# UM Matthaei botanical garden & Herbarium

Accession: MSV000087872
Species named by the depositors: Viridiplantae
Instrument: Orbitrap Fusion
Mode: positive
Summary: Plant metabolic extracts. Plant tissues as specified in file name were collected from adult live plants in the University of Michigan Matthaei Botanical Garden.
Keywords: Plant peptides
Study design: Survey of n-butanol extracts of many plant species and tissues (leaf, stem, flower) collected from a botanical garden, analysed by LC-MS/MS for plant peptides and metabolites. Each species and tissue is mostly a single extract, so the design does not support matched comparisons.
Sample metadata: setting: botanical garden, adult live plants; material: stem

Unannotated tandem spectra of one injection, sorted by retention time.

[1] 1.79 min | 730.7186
ABUNDANT (20-100%): [122.925 / 190.912 / 206.886 / 258.899 / 274.873]
LESS ABUNDANT (5-20%): [254.090 / 290.847 / 483.810 / 493.802 / 649.260]
LOW ABUNDANCE (0-5%): [65.043 / 82.903 / 82.908 / 698.204]

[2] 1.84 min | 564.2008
ABUNDANT (20-100%): [250.079 / 337.110]
LESS ABUNDANT (5-20%): [134.032]

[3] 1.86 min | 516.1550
ABUNDANT (20-100%): [174.039 / 365.105]
LESS ABUNDANT (5-20%): [185.042 / 203.053]

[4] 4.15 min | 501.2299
ABUNDANT (20-100%): [347.094 / 501.234]
LESS ABUNDANT (5-20%): [333.079 / 335.095 / 349.109]
LOW ABUNDANCE (0-5%): [71.041 / 165.128 / 199.165 / 293.893 / 310.662 / 320.972 / 321.110 / 357.130]

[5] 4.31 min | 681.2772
ABUNDANT (20-100%): [301.118 / 319.129]
LESS ABUNDANT (5-20%): [140.070 / 206.081 / 313.119 / 337.139 / 345.144]
LOW ABUNDANCE (0-5%): [204.066 / 335.124]

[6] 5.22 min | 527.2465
ABUNDANT (20-100%): [527.245]
LESS ABUNDANT (5-20%): [263.198 / 279.193 / 287.038 / 289.052 / 483.260 / 507.239]
LOW ABUNDANCE (0-5%): [124.110 / 125.103 / 213.851 / 245.061 / 261.182 / 311.943 / 387.687 / 456.503 / 481.084 / 498.988]

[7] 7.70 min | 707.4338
ABUNDANT (20-100%): [605.365 / 707.433]
LESS ABUNDANT (5-20%): [423.271 / 425.288]
